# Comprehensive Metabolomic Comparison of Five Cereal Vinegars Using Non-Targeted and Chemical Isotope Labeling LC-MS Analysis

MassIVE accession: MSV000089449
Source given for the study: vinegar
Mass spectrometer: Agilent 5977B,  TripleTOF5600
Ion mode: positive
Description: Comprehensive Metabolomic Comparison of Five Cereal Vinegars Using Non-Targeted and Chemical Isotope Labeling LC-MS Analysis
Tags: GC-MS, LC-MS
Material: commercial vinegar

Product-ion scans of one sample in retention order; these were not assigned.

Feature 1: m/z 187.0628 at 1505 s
55.938=76; 56.944=73; 59.930=15; 71.929=21; 72.937=73; 89.938=25; 97.971=19; 100.934=100; 100.958=25; 117.938=12; 128.939=17; 141.962=13; 143.073=27; 145.930=18

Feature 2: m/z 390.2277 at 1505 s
67.058=14; 73.047=21; 109.104=29; 155.108=100; 173.115=22; 252.965=20; 266.997=12; 267.994=23; 268.997=61; 295.217=12; 295.232=11; 357.060=54; 357.073=35; 373.104=14

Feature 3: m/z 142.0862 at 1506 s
55.936=45; 56.945=100; 68.937=6; 71.932=9; 72.940=31; 97.968=21; 100.926=10

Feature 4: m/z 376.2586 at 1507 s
57.074=3; 98.984=1; 125.074=3; 126.054=3; 191.119=3; 209.127=6; 218.129=6; 219.102=1; 275.173=3; 275.182=2; 292.197=13; 293.187=10; 302.188=18; 376.256=100

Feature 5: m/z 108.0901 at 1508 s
52.023=7; 53.039=23; 56.967=16; 65.038=29; 66.043=4; 66.050=4; 78.041=18; 80.053=9; 92.051=35; 93.056=100; 108.092=11

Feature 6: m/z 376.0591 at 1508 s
57.071=25; 109.101=17; 191.127=6; 209.135=66; 219.109=25; 275.188=52; 292.201=100; 293.182=50; 302.184=94

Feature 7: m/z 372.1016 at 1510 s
73.047=28; 74.051=11; 98.983=19; 249.994=16; 250.964=32; 251.967=70; 265.028=11; 266.009=14; 266.993=14; 267.005=23; 267.999=100; 282.028=12; 356.064=38; 356.081=15

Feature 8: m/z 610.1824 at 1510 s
73.049=5; 147.066=5; 221.084=26; 250.970=4; 265.026=8; 267.001=39; 281.051=29; 326.966=2; 355.070=100; 384.957=5; 400.987=20; 415.039=9; 489.030=3; 610.186=76

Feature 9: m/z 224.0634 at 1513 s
96.939=9; 112.931=7; 116.002=7; 118.923=5; 133.009=6; 134.016=6; 136.075=6; 161.955=8; 163.966=19; 191.003=7; 192.000=77; 207.034=7; 208.032=100; 210.017=17

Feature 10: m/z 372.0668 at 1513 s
73.048=33; 74.052=11; 98.984=19; 111.048=10; 175.000=13; 249.989=20; 250.969=8; 251.003=13; 251.969=33; 266.018=14; 266.999=16; 268.000=100; 282.052=14; 356.066=39

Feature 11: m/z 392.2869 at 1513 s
57.074=6; 93.033=2; 149.021=100; 150.028=72; 167.039=10; 303.224=13; 350.980=14

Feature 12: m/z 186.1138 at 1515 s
56.944=32; 57.076=4; 84.960=100; 97.972=34; 98.965=23; 100.935=17; 114.055=37; 118.920=25; 126.096=13; 140.145=7

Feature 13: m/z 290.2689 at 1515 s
56.054=4; 57.072=3; 70.958=1; 71.092=2; 74.062=5; 84.961=2; 88.076=22; 118.084=5; 122.083=4; 228.236=5; 242.214=4; 242.246=87; 272.262=4; 290.267=100

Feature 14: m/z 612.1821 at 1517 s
147.060=33; 221.077=67; 222.083=18; 223.077=18; 267.997=24; 281.035=15; 283.052=15; 355.049=17; 355.066=23; 357.058=65; 357.076=74; 400.985=36; 402.982=48; 612.184=100

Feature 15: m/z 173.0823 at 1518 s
55.938=16; 62.985=11; 71.060=8; 72.938=5; 76.024=13; 88.008=11; 88.016=11; 88.021=4; 90.903=100; 90.979=15; 103.033=10; 131.926=11; 131.934=5; 173.086=13

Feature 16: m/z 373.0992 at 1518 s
73.047=26; 205.005=16; 224.941=49; 250.963=64; 251.972=24; 252.966=100; 267.012=31; 267.031=25; 267.982=25; 268.012=19; 268.990=98; 269.977=12; 283.052=32; 357.068=93

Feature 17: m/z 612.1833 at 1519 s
221.095=13; 223.081=9; 267.014=22; 268.005=14; 268.996=43; 281.046=34; 283.048=10; 355.053=25; 355.080=42; 356.081=8; 357.048=8; 357.071=100; 400.986=35; 612.174=55

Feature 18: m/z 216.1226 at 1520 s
55.056=14; 65.043=5; 70.064=28; 71.051=10; 74.940=11; 81.035=13; 84.080=6; 92.899=25; 126.090=62; 168.091=4; 180.103=4; 181.072=13; 198.114=55; 216.126=100

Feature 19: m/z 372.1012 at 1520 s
73.049=53; 98.983=21; 129.055=23; 248.989=21; 249.988=42; 250.969=57; 251.965=76; 266.987=35; 267.004=38; 267.986=37; 268.001=100; 282.049=36; 355.105=19; 356.070=78

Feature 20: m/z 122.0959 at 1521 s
51.026=34; 55.937=58; 56.970=13; 62.985=22; 65.038=11; 72.939=12; 77.037=30; 79.053=38; 81.935=92; 92.043=7; 93.060=16; 106.063=28; 107.071=69; 122.094=100

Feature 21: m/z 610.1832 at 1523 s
73.047=8; 147.067=5; 207.024=4; 221.084=25; 250.960=11; 267.000=56; 281.052=47; 355.073=100; 400.967=8; 400.983=12; 401.012=8; 415.041=16; 489.063=14; 610.185=81

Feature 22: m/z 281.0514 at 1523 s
55.054=4; 65.040=4; 71.951=9; 84.959=5; 95.045=10; 121.034=11; 149.023=100; 150.024=38; 151.026=66; 164.989=20; 207.128=15; 265.014=25

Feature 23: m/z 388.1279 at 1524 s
73.051=30; 111.042=5; 129.054=9; 207.041=9; 244.913=6; 248.986=20; 248.998=14; 250.962=6; 250.971=34; 265.008=8; 266.997=100; 281.052=24; 355.069=93; 371.098=12

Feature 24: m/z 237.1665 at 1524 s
56.968=4; 71.931=10; 72.938=34; 91.058=27; 98.978=11; 132.900=36; 132.909=19; 133.915=52; 149.904=100; 165.902=11; 167.911=15

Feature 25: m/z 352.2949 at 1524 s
101.057=23; 185.127=62; 212.080=100

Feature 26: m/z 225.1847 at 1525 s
55.058=4; 73.049=4; 91.055=3; 105.033=10; 116.998=2; 134.095=4; 138.961=3; 151.068=2; 164.973=17; 166.975=3; 190.997=21; 191.018=9; 193.000=62; 209.029=100

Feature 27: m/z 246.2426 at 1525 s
70.066=4; 84.083=33; 201.050=11; 228.121=100

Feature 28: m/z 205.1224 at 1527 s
57.071=18; 65.044=14; 67.057=5; 72.938=22; 87.048=100; 121.035=25; 130.918=7; 149.020=98; 149.033=21

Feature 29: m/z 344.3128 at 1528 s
77.041=3; 89.061=12; 98.986=100; 152.065=24; 174.989=21; 198.098=13; 215.021=28; 228.087=28; 251.045=15; 255.119=5; 327.075=79; 327.096=11

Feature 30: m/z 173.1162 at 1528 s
55.938=36; 56.044=5; 62.983=17; 69.048=10; 71.062=5; 72.938=3; 72.986=11; 76.019=15; 88.012=12; 90.903=100; 90.980=9; 131.934=18

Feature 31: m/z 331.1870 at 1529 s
80.975=13; 84.960=1; 98.985=55; 174.987=8; 275.132=10; 313.027=8; 331.189=100

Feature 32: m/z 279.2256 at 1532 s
65.041=3; 93.034=5; 121.029=6; 149.022=100; 171.031=1; 173.050=3; 191.854=1; 201.047=13

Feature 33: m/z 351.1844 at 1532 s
71.953=7; 144.867=11; 223.094=100; 223.112=20; 263.131=72; 333.170=63; 351.181=39

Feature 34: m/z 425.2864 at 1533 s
357.194=3; 425.289=100

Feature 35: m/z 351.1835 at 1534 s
84.954=12; 84.963=6; 90.976=12; 119.018=28; 181.057=9; 223.098=100; 223.113=29; 241.109=30; 263.085=21; 281.099=33; 315.161=35; 333.182=36

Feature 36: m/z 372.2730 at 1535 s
73.048=25; 74.051=10; 248.996=10; 249.995=9; 250.971=28; 251.972=43; 266.016=12; 267.000=30; 267.999=100; 269.984=10; 281.051=10; 282.048=16; 355.114=14; 356.070=62

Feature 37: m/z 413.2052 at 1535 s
129.050=8; 267.076=45; 295.106=24; 301.143=60; 335.197=38; 353.195=100; 353.213=53

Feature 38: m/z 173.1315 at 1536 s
55.937=25; 62.986=11; 71.062=22; 72.941=13; 76.021=21; 90.904=100; 90.972=15; 103.025=19; 115.056=16; 127.053=17; 129.037=10; 131.928=33; 141.064=11; 143.078=11

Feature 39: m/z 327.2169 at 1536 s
55.056=3; 77.017=4; 77.040=4; 80.976=10; 98.984=100; 151.059=17; 152.060=19; 152.078=3; 174.988=1; 174.997=3; 175.008=3; 215.019=10; 233.038=6; 251.051=2

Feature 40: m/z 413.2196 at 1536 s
223.118=40; 335.188=32; 353.178=17; 353.205=100; 413.220=27

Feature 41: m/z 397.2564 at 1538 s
337.226=100; 337.243=54; 351.173=6

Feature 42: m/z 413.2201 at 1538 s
119.017=8; 167.032=6; 171.010=10; 210.999=7; 241.064=4; 241.075=8; 301.123=9; 301.149=13; 335.178=13; 335.199=13; 349.169=18; 353.196=100

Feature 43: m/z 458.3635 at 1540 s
88.113=9; 100.072=5; 274.171=11; 312.264=24; 361.204=17; 440.344=100

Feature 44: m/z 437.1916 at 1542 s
84.962=2; 149.023=5; 150.025=4; 437.188=100

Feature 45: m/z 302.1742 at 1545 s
69.071=5; 110.062=14; 127.011=4; 128.062=15; 129.072=5; 143.085=11; 145.099=7; 171.080=11; 172.114=8; 173.088=5; 188.108=39; 200.109=36; 228.172=9; 256.167=100

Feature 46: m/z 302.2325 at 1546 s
110.059=7; 127.008=9; 128.063=9; 141.862=7; 143.085=12; 144.078=8; 144.999=6; 172.089=6; 172.112=11; 188.104=42; 196.874=10; 200.103=22; 217.049=8; 256.169=100

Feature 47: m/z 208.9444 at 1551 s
55.937=17; 70.067=16; 78.043=13; 84.043=13; 84.961=17; 105.066=12; 128.944=14; 132.902=68; 149.906=100; 160.906=15; 166.072=14; 177.912=14; 181.095=15; 191.075=13

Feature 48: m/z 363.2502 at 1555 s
56.967=2; 57.070=5; 95.084=10; 108.954=2; 149.025=14; 217.047=29; 217.060=7; 235.066=21; 251.039=22; 261.042=19; 280.977=8; 363.245=100

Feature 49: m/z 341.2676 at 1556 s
65.037=26; 91.055=85; 152.059=100; 153.075=10; 165.066=43; 166.068=61; 167.081=27; 182.077=11; 193.129=12; 228.081=19; 228.095=42; 229.045=52; 247.047=33; 305.072=15

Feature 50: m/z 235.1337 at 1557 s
105.029=24; 112.993=15; 130.901=55; 134.885=20; 135.084=30; 148.909=100; 149.096=17; 166.910=18; 179.100=71; 179.113=18; 180.899=44; 193.107=14; 193.925=14; 235.133=29

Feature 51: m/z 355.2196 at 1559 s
73.048=30; 152.063=13; 165.066=25; 181.107=10; 229.035=19; 250.958=18; 250.973=22; 259.198=12; 267.004=100; 277.218=12; 295.225=34; 313.905=22; 319.192=55; 355.216=43

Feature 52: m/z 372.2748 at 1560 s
73.049=36; 74.052=10; 98.986=10; 129.053=9; 222.938=8; 249.990=16; 250.967=27; 251.967=39; 267.000=33; 268.000=100; 281.047=8; 282.052=21; 355.115=7; 356.070=61

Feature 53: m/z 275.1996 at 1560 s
55.934=3; 67.061=14; 69.036=28; 84.956=12; 84.967=15; 88.071=16; 91.056=8; 133.069=10; 192.934=6; 201.046=88; 202.035=12; 202.046=47; 257.265=100

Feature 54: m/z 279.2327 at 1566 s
57.072=2; 65.041=5; 77.040=1; 93.034=4; 121.028=10; 149.023=100; 171.036=1; 173.051=2; 201.045=14

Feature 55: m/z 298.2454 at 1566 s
73.044=11; 84.962=3; 192.004=16; 193.975=4; 205.018=11; 208.025=8; 208.043=4; 211.064=4; 249.983=5; 249.994=17; 265.012=14; 266.028=20; 280.243=7; 282.051=100

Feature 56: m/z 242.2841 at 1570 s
56.945=5; 57.073=10; 71.087=14; 72.938=10; 84.959=8; 97.967=8; 98.974=4; 130.158=9; 141.957=22; 172.864=14; 200.869=17; 213.892=5; 214.045=3; 242.282=100

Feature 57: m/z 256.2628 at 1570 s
84.958=38; 88.081=13; 140.915=60; 156.891=14; 165.064=24; 170.925=14; 178.902=15; 180.074=20; 180.083=20; 182.101=22; 210.124=12; 214.911=12; 214.923=20; 256.260=100

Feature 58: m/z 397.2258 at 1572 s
105.041=15; 195.066=20; 279.130=24; 333.184=7; 337.220=48; 337.234=100

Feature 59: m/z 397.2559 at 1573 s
149.026=2; 196.102=4; 211.061=3; 333.166=15; 337.212=4; 337.232=12; 337.246=12; 397.260=100

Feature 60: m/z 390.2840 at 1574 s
67.054=3; 73.049=5; 81.067=10; 155.107=64; 173.117=14; 231.212=16; 252.953=17; 268.993=29; 269.004=64; 355.244=40; 357.059=100; 373.095=20

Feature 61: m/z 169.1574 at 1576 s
55.059=33; 55.935=10; 79.056=16; 86.960=100; 115.050=10

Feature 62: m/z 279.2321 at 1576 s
57.071=2; 65.040=5; 77.041=2; 93.034=3; 121.028=10; 128.060=2; 149.023=100; 171.030=2; 173.049=6; 183.033=2; 191.860=1; 201.045=23

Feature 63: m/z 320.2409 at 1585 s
56.966=11; 69.075=9; 71.958=6; 84.958=13; 95.087=42; 140.915=4; 172.859=14; 185.114=100

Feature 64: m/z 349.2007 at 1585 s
91.053=13; 98.986=4; 147.116=7; 164.958=7; 175.111=5; 177.130=10; 190.132=10; 201.006=3; 204.834=3; 233.191=39; 251.833=12; 303.193=100; 331.185=3

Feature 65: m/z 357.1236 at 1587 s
55.936=7; 115.037=3; 126.952=3; 126.986=10; 128.995=7; 142.983=11; 198.035=100; 202.997=18; 214.021=9

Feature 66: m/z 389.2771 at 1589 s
73.048=19; 147.062=8; 175.072=8; 207.028=10; 250.967=24; 251.968=10; 266.996=43; 267.012=8; 268.000=100; 281.050=16; 282.063=8; 301.131=11; 356.056=32; 356.078=63

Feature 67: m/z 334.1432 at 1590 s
99.044=4; 103.048=4; 182.996=12; 288.135=100

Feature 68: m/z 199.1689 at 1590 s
53.943=2; 55.058=28; 57.076=5; 69.072=100; 70.064=11; 71.051=16; 71.952=5; 83.092=9; 111.119=35; 127.063=14

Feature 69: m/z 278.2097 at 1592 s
55.937=15; 84.960=28; 91.058=13; 98.969=30; 140.987=26; 149.025=16; 162.836=13; 165.898=20; 195.909=14; 201.007=36; 218.843=15; 219.167=25; 236.836=31; 278.206=100

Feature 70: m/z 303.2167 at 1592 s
72.938=11; 84.964=37; 95.085=34; 118.940=6; 121.995=6; 140.916=7; 146.853=10; 156.887=11; 185.118=100; 201.883=8; 205.940=8; 215.967=13; 220.859=40; 225.966=9

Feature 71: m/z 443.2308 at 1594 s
207.073=29; 211.056=11; 211.071=87; 239.095=52; 257.109=24; 279.131=91; 317.176=45; 323.228=36; 333.167=33; 333.182=28; 379.211=61; 397.204=36; 397.226=100; 415.207=63

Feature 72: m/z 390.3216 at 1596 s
73.048=13; 248.987=14; 250.985=6; 252.961=30; 252.974=5; 267.009=72; 267.993=3; 268.018=6; 268.991=86; 357.071=100

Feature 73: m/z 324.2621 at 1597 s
67.057=5; 77.041=10; 82.998=3; 87.041=8; 89.062=5; 107.086=32; 121.023=3; 143.885=14; 149.022=100; 201.043=58; 201.052=8; 279.093=64

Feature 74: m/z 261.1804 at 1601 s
55.937=69; 56.968=51; 72.047=43; 84.960=70; 111.013=27; 113.026=45; 113.875=36; 116.999=27; 117.933=69; 127.893=100; 128.895=38; 144.895=20; 176.006=89; 215.094=25

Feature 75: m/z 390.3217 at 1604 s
73.048=13; 75.050=7; 208.021=11; 250.983=23; 252.962=12; 252.971=6; 266.997=40; 267.021=3; 268.006=12; 268.999=63; 282.047=13; 293.221=3; 355.247=32; 357.065=100

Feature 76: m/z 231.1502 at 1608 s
55.938=42; 55.958=18; 56.967=36; 57.073=18; 72.940=20; 84.959=25; 100.962=18; 102.922=18; 103.058=30; 128.928=20; 131.897=21; 156.884=26; 163.119=99; 231.148=100

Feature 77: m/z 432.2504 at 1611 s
83.050=2; 175.014=35; 227.048=3; 231.077=5; 275.069=9; 331.130=100; 385.963=1; 387.192=60; 432.254=6

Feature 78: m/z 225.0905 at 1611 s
73.044=7; 77.034=5; 133.014=4; 135.011=15; 142.971=2; 162.954=7; 165.074=7; 177.986=8; 192.994=59; 209.025=100

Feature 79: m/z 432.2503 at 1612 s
77.038=1; 83.051=3; 119.087=2; 129.072=1; 135.084=1; 157.004=2; 175.014=37; 227.050=4; 231.080=8; 275.065=8; 330.076=1; 331.130=100; 387.190=66; 432.256=7

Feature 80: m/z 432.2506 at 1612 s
77.040=1; 83.049=2; 101.057=3; 119.081=1; 129.071=1; 175.014=47; 181.031=2; 227.036=5; 231.081=7; 275.070=9; 331.132=100; 333.135=2; 387.193=83; 432.248=4

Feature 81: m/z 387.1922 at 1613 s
57.073=3; 71.051=4; 77.038=2; 83.048=3; 119.086=1; 128.062=5; 147.116=5; 175.016=70; 227.049=2; 231.076=8; 275.069=23; 331.100=2; 331.128=100; 387.187=8

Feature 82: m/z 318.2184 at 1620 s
145.100=6; 172.096=5; 209.085=34; 213.129=15; 238.129=8; 238.140=13; 267.169=29; 274.124=9; 285.182=100; 300.209=28

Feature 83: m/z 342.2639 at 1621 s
127.005=100; 152.062=37; 153.065=42; 166.071=23; 170.077=25; 174.858=15; 213.084=29; 229.094=30; 230.043=37; 255.132=30; 266.080=22; 279.202=16; 301.128=36; 301.140=26

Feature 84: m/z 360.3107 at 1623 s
140.045=4; 167.059=100; 173.063=9; 314.153=12; 343.099=12

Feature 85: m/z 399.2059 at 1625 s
56.965=1; 77.042=3; 97.968=2; 119.021=3; 169.064=3; 175.015=6; 195.066=8; 221.084=2; 223.100=48; 305.190=3; 335.198=14; 353.197=100; 353.226=10; 371.215=6

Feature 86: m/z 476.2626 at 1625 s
69.032=9; 83.050=2; 105.031=9; 107.086=5; 119.084=63; 135.078=16; 415.205=100

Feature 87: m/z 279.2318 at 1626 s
57.074=2; 65.040=6; 67.055=1; 77.038=1; 81.072=1; 93.034=5; 95.084=1; 121.029=8; 137.129=1; 149.023=100; 171.032=2; 173.048=2; 201.046=13; 261.223=1

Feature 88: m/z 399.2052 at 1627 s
110.976=2; 111.044=3; 147.049=2; 221.090=7; 223.100=66; 255.195=3; 292.927=3; 317.182=5; 335.182=11; 335.200=4; 353.178=12; 353.204=100; 371.194=15; 381.292=6

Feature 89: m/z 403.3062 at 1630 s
111.009=7; 133.103=24; 139.003=12; 151.054=13; 157.020=18; 239.029=11; 279.228=100; 296.067=6; 313.085=19; 313.099=28; 367.073=7; 385.082=45; 401.801=14; 403.306=42

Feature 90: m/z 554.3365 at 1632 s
187.050=2; 333.147=20; 333.165=11; 334.153=11; 554.339=100

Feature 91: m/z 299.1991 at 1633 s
84.961=7; 105.070=6; 133.095=8; 156.888=18; 161.095=32; 173.131=9; 192.996=20; 209.027=40; 250.983=52; 253.248=23; 267.015=85; 281.152=12; 283.041=100; 299.198=43
